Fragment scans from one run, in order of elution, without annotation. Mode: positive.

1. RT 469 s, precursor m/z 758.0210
(81.036 1.6%),(117.097 7.7%),(175.137 7.7%),(186.129 3.3%),(215.150 1.6%),(233.177 5.4%),(244.171 1.7%),(313.202 2.0%),(344.187 1.6%),(389.254 2.6%),(447.297 2.2%),(563.375 1.7%),(756.511 13.4%),(758.021 100.0%)

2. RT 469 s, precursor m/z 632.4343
(157.126 13.0%),(223.068 19.6%),(224.067 8.5%),(225.060 12.5%),(285.014 9.4%),(286.016 12.9%),(299.065 17.2%),(300.066 12.9%),(301.064 10.8%),(355.074 21.5%),(356.073 33.1%),(357.070 16.3%),(360.036 8.5%),(632.433 100.0%)

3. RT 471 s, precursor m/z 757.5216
(115.079 2.6%),(117.097 10.8%),(157.108 1.5%),(175.138 3.1%),(186.128 3.1%),(227.109 1.7%),(233.176 3.6%),(313.196 1.5%),(344.184 3.3%),(389.254 2.3%),(487.328 1.7%),(563.374 2.0%),(737.501 1.6%),(757.517 100.0%)

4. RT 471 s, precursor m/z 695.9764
(87.050 100.0%),(175.138 17.4%),(417.252 21.6%),(675.443 22.0%),(693.457 24.7%)

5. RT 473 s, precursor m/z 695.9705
(87.051 100.0%),(200.124 34.4%),(417.252 33.0%),(675.957 47.2%),(693.441 28.8%)

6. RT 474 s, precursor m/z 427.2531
(179.005 39.9%),(180.986 36.7%),(194.999 57.9%),(196.979 29.3%),(197.015 100.0%),(198.996 76.8%),(210.994 31.4%),(213.009 93.8%),(214.992 36.7%),(229.007 73.7%),(247.015 23.4%),(265.077 63.7%),(281.070 43.3%),(427.252 99.3%)

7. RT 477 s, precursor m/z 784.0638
(99.086 11.2%),(117.096 58.5%),(157.125 8.4%),(175.137 100.0%),(186.129 19.6%),(215.150 8.4%),(233.178 34.1%),(244.174 8.8%),(291.221 9.0%),(313.199 9.2%),(371.249 8.5%),(389.254 11.5%),(545.367 10.2%),(737.498 10.0%)

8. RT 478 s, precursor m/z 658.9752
(157.128 100.0%),(245.121 36.3%)

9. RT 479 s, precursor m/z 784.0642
(87.050 19.9%),(115.082 17.1%),(117.095 87.5%),(157.107 18.9%),(157.124 16.6%),(175.137 100.0%),(176.146 15.7%),(186.129 43.9%),(215.150 16.9%),(233.177 56.4%),(429.294 21.3%),(487.326 28.4%),(505.343 16.1%),(737.508 18.5%)

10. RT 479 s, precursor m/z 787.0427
(99.084 1.5%),(117.095 6.8%),(175.136 9.2%),(186.130 4.5%),(233.178 5.3%),(291.223 2.1%),(313.200 2.2%),(447.291 1.7%),(621.406 1.3%),(679.458 1.3%),(737.496 1.6%),(785.458 1.5%),(785.535 9.2%),(787.044 100.0%)

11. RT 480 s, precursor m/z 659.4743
(157.126 100.0%)

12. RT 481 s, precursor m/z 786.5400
(117.096 6.5%),(175.137 6.9%),(186.128 1.9%),(215.154 1.8%),(233.180 4.3%),(244.169 1.9%),(255.159 1.8%),(291.219 3.5%),(313.201 2.1%),(331.210 1.8%),(371.241 2.1%),(389.259 1.8%),(487.329 1.7%),(786.541 100.0%)

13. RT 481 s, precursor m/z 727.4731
(87.049 22.8%),(203.133 10.1%),(704.983 3.8%),(727.473 100.0%)

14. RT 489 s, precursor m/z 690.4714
(99.087 3.2%),(157.127 8.1%),(158.134 2.9%),(215.165 4.7%),(371.242 2.9%),(686.806 6.8%),(687.136 9.0%),(687.475 9.0%),(687.811 5.8%),(690.473 100.0%)

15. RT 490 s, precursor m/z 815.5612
(115.080 1.8%),(117.096 13.2%),(157.104 2.5%),(175.137 9.1%),(186.128 5.7%),(215.149 3.0%),(233.178 4.6%),(273.181 1.8%),(291.221 2.0%),(371.244 2.0%),(389.252 2.6%),(429.278 2.2%),(795.540 1.8%),(815.564 100.0%)

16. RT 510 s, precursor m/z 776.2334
(223.067 42.7%),(225.047 14.6%),(285.012 25.2%),(299.065 56.2%),(300.065 12.9%),(355.072 100.0%),(356.073 39.2%),(357.071 19.9%),(359.031 40.8%),(360.032 14.8%),(371.103 31.8%),(372.104 14.3%),(429.090 24.3%),(430.091 11.7%)

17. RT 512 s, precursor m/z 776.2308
(223.068 42.1%),(225.049 12.7%),(285.012 27.3%),(297.085 11.6%),(299.065 50.2%),(301.065 13.8%),(355.071 100.0%),(356.073 33.2%),(357.069 27.4%),(359.029 39.2%),(360.030 14.4%),(371.104 41.0%),(372.102 14.8%),(429.090 23.0%)

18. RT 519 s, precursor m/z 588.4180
(587.545 100.0%),(588.381 51.9%),(588.545 59.6%)

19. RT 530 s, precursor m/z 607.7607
(117.095 57.4%),(175.137 97.7%),(389.252 46.0%),(605.428 100.0%)

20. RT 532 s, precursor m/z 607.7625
(107.972 39.3%),(117.094 92.9%),(389.251 53.1%),(563.369 39.8%),(605.406 100.0%)

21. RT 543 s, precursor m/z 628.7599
(81.037 4.8%),(117.098 7.9%),(175.134 7.1%),(215.151 5.3%),(223.065 4.4%),(225.056 4.8%),(285.012 8.8%),(299.059 8.8%),(355.069 12.9%),(356.066 5.4%),(359.034 5.8%),(389.249 5.2%),(487.328 4.7%),(628.758 100.0%)

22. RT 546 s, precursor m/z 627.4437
(117.095 31.9%),(175.139 47.8%),(186.128 20.7%),(223.067 36.2%),(233.180 17.2%),(285.009 15.9%),(291.219 17.6%),(299.066 17.6%),(355.073 52.1%),(389.252 16.4%),(429.286 22.1%),(447.291 17.6%),(621.419 19.4%),(624.028 100.0%)

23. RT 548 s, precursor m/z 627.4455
(117.096 50.6%),(175.138 24.3%),(223.066 26.3%),(233.179 34.1%),(285.013 25.4%),(299.065 32.3%),(355.073 55.7%),(542.012 29.1%),(621.414 24.5%),(624.037 100.0%),(625.300 23.7%)

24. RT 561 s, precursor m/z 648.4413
(117.096 12.3%),(175.136 6.6%),(608.417 17.4%),(609.429 7.5%),(621.408 4.3%),(646.926 7.3%),(648.442 100.0%)

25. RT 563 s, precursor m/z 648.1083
(117.096 16.7%),(175.135 16.3%),(176.072 5.7%),(233.180 4.7%),(429.288 3.6%),(608.422 6.5%),(609.436 3.8%),(646.432 5.3%),(648.110 100.0%)

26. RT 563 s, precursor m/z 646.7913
(117.097 100.0%),(175.140 76.5%),(233.176 26.2%),(313.199 27.5%),(389.249 30.2%),(409.271 41.6%),(608.427 27.2%)

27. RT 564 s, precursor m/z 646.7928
(117.096 100.0%),(157.107 33.2%),(175.137 76.9%),(186.129 37.1%),(233.173 41.0%),(255.160 34.5%),(291.219 42.4%),(313.202 52.8%),(389.251 41.0%),(563.379 38.4%),(608.421 47.6%)

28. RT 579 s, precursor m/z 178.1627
(119.056 5.0%),(134.101 8.6%),(135.108 7.1%),(148.117 12.3%),(149.125 100.0%),(150.127 5.2%),(178.163 57.8%)

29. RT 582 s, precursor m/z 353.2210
(124.091 16.4%),(148.092 43.9%),(149.095 5.7%),(230.143 100.0%),(231.145 12.7%)

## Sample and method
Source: Staphylococcus aureus
MS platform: maXis
Preparation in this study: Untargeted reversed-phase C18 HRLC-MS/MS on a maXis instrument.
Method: RP-C18 untargeted LC-MS/MS, maXis
Medium: RPMI
Project: UCSD U01 iARM Set01 COM01 RPMI Metabolomics Untargeted RP-C18
Accession: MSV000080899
